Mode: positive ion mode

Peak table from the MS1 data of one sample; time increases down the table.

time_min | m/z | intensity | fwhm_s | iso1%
17.52 | 574.534 | 5.4e1 | 3 | -
17.52 | 738.712 | 5.1e1 | 6 | -
17.52 | 625.642 | 4.5e1 | 13 | -
17.52 | 697.650 | 3.8e1 | 4 | -
17.52 | 762.750 | 3.5e1 | 8 | -
17.52 | 304.973 | 3.0e1 | 11 | -
17.52 | 634.883 | 2.1e1 | 3 | -
17.53 | 658.617 | 7.3e1 | 7 | -
17.53 | 617.573 | 5.7e1 | 9 | -
17.53 | 575.528 | 5.1e1 | 15 | -
17.53 | 698.649 | 4.8e1 | 10 | -
17.53 | 823.549 | 4.4e1 | 3 | -
17.53 | 707.680 | 4.4e1 | 8 | -
17.53 | 728.690 | 4.4e1 | 6 | -
17.53 | 520.479 | 4.1e1 | 15 | -
17.53 | 559.496 | 3.2e1 | 16 | -
17.53 | 519.465 | 2.8e1 | 14 | -
17.54 | 652.652 | 8.0e1 | 8 | -
17.54 | 637.639 | 7.6e1 | 13 | -
17.54 | 635.617 | 7.6e1 | 16 | -
17.54 | 631.585 | 7.4e1 | 17 | -
17.54 | 550.534 | 7.0e1 | 8 | -
17.54 | 562.532 | 6.8e1 | 23 | -
17.54 | 672.631 | 6.7e1 | 11 | -
17.54 | 702.675 | 5.8e1 | 6 | -
17.54 | 712.667 | 5.7e1 | 7 | -
17.54 | 629.572 | 5.1e1 | 28 | -
17.54 | 508.480 | 4.2e1 | 4 | -
17.54 | 587.525 | 4.2e1 | 9 | -
17.54 | 469.925 | 3.9e1 | 7 | -
17.54 | 572.505 | 3.6e1 | 11 | -
17.54 | 715.672 | 3.5e1 | 5 | -
17.54 | 598.513 | 2.7e1 | 4 | -
17.54 | 542.571 | 2.4e1 | 8 | -
17.55 | 596.608 | 8.1e1 | 7 | -
17.55 | 633.605 | 7.2e1 | 33 | -
17.55 | 637.630 | 6.8e1 | 7 | -
17.55 | 630.586 | 6.6e1 | 7 | -
17.55 | 589.547 | 5.8e1 | 13 | -
17.55 | 736.699 | 5.5e1 | 7 | -
17.55 | 600.543 | 5.0e1 | 12 | -
17.55 | 689.666 | 4.9e1 | 4 | -
17.55 | 522.494 | 4.6e1 | 3 | -
17.55 | 584.603 | 4.6e1 | 6 | -
17.55 | 598.621 | 4.3e1 | 6 | -
17.55 | 421.336 | 2.9e1 | 6 | 45
17.55 | 229.142 | 2.8e1 | 5 | -
17.55 | 639.662 | 2.8e1 | 8 | -
17.55 | 496.490 | 2.2e1 | 7 | -
17.56 | 576.549 | 7.2e1 | 9 | -
17.56 | 630.591 | 6.4e1 | 16 | -
17.56 | 536.514 | 6.3e1 | 19 | -
17.56 | 661.635 | 6.3e1 | 13 | -
17.56 | 704.677 | 6.2e1 | 4 | -
17.56 | 670.618 | 5.6e1 | 4 | -
17.56 | 548.510 | 5.2e1 | 18 | -
17.56 | 581.581 | 4.8e1 | 11 | -
17.56 | 615.552 | 4.3e1 | 5 | -
17.56 | 730.705 | 4.0e1 | 9 | -
17.56 | 583.598 | 3.8e1 | 10 | -
17.56 | 713.661 | 3.6e1 | 6 | -
17.56 | 742.714 | 3.4e1 | 9 | -
17.56 | 566.889 | 3.0e1 | 6 | -
17.56 | 494.465 | 2.9e1 | 4 | -
17.56 | 886.646 | 2.5e1 | 6 | -
17.56 | 706.688 | 7.4e1 | 4 | -
17.56 | 605.567 | 6.6e1 | 8 | -
17.56 | 675.653 | 5.9e1 | 4 | -
17.56 | 686.654 | 5.4e1 | 4 | -
17.56 | 643.600 | 4.1e1 | 3 | -
17.56 | 586.525 | 4.1e1 | 8 | -
17.56 | 498.502 | 3.6e1 | 5 | -
17.56 | 556.580 | 3.3e1 | 6 | -
17.56 | 557.481 | 2.8e1 | 4 | -
17.57 | 676.664 | 8.0e1 | 3 | -
17.57 | 182.189 | 4.1e1 | 5 | -
17.57 | 766.744 | 3.5e1 | 12 | -
17.57 | 215.128 | 2.6e1 | 4 | -
17.57 | 521.471 | 2.5e1 | 3 | -
17.58 | 338.342 | 5.8e1 | 7 | -
17.58 | 750.713 | 4.7e1 | 3 | -
17.58 | 628.566 | 4.5e1 | 6 | -
17.58 | 627.552 | 4.2e1 | 4 | -
17.58 | 484.481 | 3.0e1 | 8 | -
17.58 | 508.489 | 2.9e1 | 5 | -
17.59 | 201.233 | 8.2e1 | 3 | -
17.59 | 619.594 | 6.2e1 | 4 | -
17.59 | 725.689 | 4.2e1 | 4 | -
17.59 | 551.532 | 3.4e1 | 4 | -
17.59 | 399.305 | 2.1e1 | 2 | -
17.60 | 638.639 | 7.5e1 | 6 | -
17.60 | 128.144 | 5.5e1 | 4 | -
17.60 | 591.558 | 5.0e1 | 7 | -
17.60 | 716.692 | 4.9e1 | 5 | -
17.60 | 536.520 | 4.5e1 | 6 | -
17.60 | 601.533 | 4.2e1 | 4 | -
17.60 | 197.979 | 2.2e1 | 6 | -
17.61 | 105.955 | 6.3e1 | 3 | -
17.61 | 102.128 | 5.4e1 | 7 | -
17.61 | 441.304 | 5.2e1 | 11 | -
17.61 | 687.650 | 5.0e1 | 7 | -
17.61 | 684.634 | 5.2e1 | 5 | -
17.61 | 413.273 | 5.2e1 | 10 | -
17.61 | 657.607 | 4.7e1 | 6 | -
17.61 | 326.879 | 2.5e1 | 8 | -
17.61 | 1222.740 | 2.2e1 | 4 | -
17.61 | 533.486 | 2.1e1 | 2 | -
17.62 | 567.563 | 4.3e1 | 10 | -
17.62 | 627.565 | 4.2e1 | 3 | -
17.62 | 615.561 | 4.1e1 | 8 | -
17.62 | 683.633 | 3.7e1 | 5 | -
17.62 | 655.590 | 3.5e1 | 7 | -
17.62 | 625.555 | 3.4e1 | 7 | -
17.62 | 705.684 | 2.9e1 | 5 | -
17.62 | 722.418 | 2.4e1 | 4 | -
17.63 | 710.682 | 5.2e1 | 4 | -
17.63 | 129.988 | 4.7e1 | 20 | -
17.63 | 938.775 | 4.6e1 | 3 | -
17.63 | 273.169 | 4.1e1 | 6 | -
17.63 | 738.695 | 4.1e1 | 2 | -
17.63 | 764.735 | 3.9e1 | 14 | -
17.63 | 215.124 | 3.1e1 | 5 | -
17.64 | 802.785 | 7.1e1 | 12 | -
17.64 | 568.581 | 6.2e1 | 13 | -
17.64 | 730.696 | 5.1e1 | 6 | -
17.64 | 669.609 | 5.1e1 | 11 | -
17.64 | 659.608 | 4.6e1 | 3 | -
17.64 | 603.555 | 4.5e1 | 4 | -
17.64 | 736.686 | 3.7e1 | 4 | -
17.64 | 587.521 | 3.4e1 | 4 | -
17.64 | 715.672 | 3.4e1 | 6 | -
17.64 | 960.580 | 2.9e1 | 3 | -
17.64 | 229.140 | 2.7e1 | 8 | -
17.64 | 803.763 | 2.6e1 | 5 | -
17.64 | 545.467 | 2.3e1 | 6 | -
17.65 | 701.656 | 4.1e1 | 9 | -
17.65 | 766.727 | 3.7e1 | 9 | -
17.65 | 959.563 | 3.3e1 | 4 | -
17.65 | 530.838 | 3.1e1 | 7 | -
17.65 | 639.559 | 2.8e1 | 5 | -
17.66 | 605.902 | 6.6e1 | 12 | -
17.66 | 945.843 | 5.4e1 | 3 | -
17.66 | 666.814 | 4.1e1 | 11 | -
17.66 | 512.519 | 3.1e1 | 3 | -
17.66 | 1045.764 | 2.5e1 | 4 | -
17.66 | 102.090 | 2.2e1 | 6 | -
17.66 | 1223.743 | 2.0e1 | 5 | -
17.66 | 596.607 | 7.2e1 | 10 | -
17.66 | 1178.786 | 5.4e1 | 5 | -
17.66 | 1022.670 | 4.9e1 | 5 | -
17.66 | 738.712 | 4.5e1 | 5 | -
17.66 | 1221.767 | 3.6e1 | 7 | -
17.67 | 734.786 | 7.4e1 | 3 | -
17.67 | 718.689 | 6.5e1 | 11 | -
17.67 | 673.627 | 6.3e1 | 8 | -
17.67 | 1210.715 | 3.3e1 | 5 | -
17.67 | 611.521 | 2.6e1 | 6 | -
17.67 | 1414.679 | 2.4e1 | 6 | -
17.67 | 823.512 | 2.3e1 | 4 | -
17.68 | 706.688 | 6.9e1 | 3 | -
17.68 | 1013.825 | 4.3e1 | 11 | -
17.68 | 1081.816 | 3.7e1 | 4 | -
17.68 | 726.664 | 2.8e1 | 4 | -
17.68 | 635.886 | 2.6e1 | 6 | -
17.68 | 1285.760 | 2.5e1 | 5 | -
17.69 | 676.657 | 8.7e1 | 11 | -
17.69 | 690.660 | 7.7e1 | 5 | -
17.69 | 609.456 | 4.8e1 | 8 | -
17.70 | 1110.788 | 7.3e1 | 8 | -
17.70 | 741.873 | 7.2e1 | 11 | -
17.70 | 722.692 | 6.6e1 | 6 | -
17.70 | 809.867 | 5.9e1 | 6 | -
17.70 | 673.889 | 5.8e1 | 12 | -
17.70 | 877.841 | 5.5e1 | 10 | -
17.70 | 1246.766 | 4.8e1 | 8 | -
17.70 | 716.705 | 3.6e1 | 4 | -
17.70 | 768.714 | 3.4e1 | 4 | -
17.70 | 546.491 | 3.3e1 | 4 | -
17.70 | 510.508 | 2.9e1 | 3 | -
17.70 | 597.616 | 2.6e1 | 3 | -
17.70 | 567.887 | 2.5e1 | 7 | -
17.70 | 521.475 | 2.4e1 | 7 | -
17.70 | 1618.632 | 2.2e1 | 5 | -
17.70 | 1317.707 | 2.1e1 | 5 | -
17.71 | 660.624 | 7.3e1 | 7 | -
17.71 | 566.555 | 6.5e1 | 5 | -
17.71 | 607.594 | 5.6e1 | 6 | -
17.71 | 1314.740 | 4.8e1 | 6 | -
17.71 | 577.543 | 4.7e1 | 7 | -
17.71 | 756.713 | 4.0e1 | 9 | -
17.71 | 1142.732 | 3.5e1 | 7 | -
17.71 | 1221.741 | 3.5e1 | 10 | -
17.71 | 535.494 | 3.2e1 | 7 | -
17.72 | 680.654 | 6.9e1 | 5 | -
17.72 | 578.557 | 6.9e1 | 8 | -
17.72 | 938.762 | 6.0e1 | 8 | -
17.72 | 633.594 | 5.9e1 | 6 | -
17.72 | 700.660 | 5.4e1 | 13 | -
17.72 | 595.585 | 5.0e1 | 6 | -
17.72 | 657.596 | 4.9e1 | 7 | -
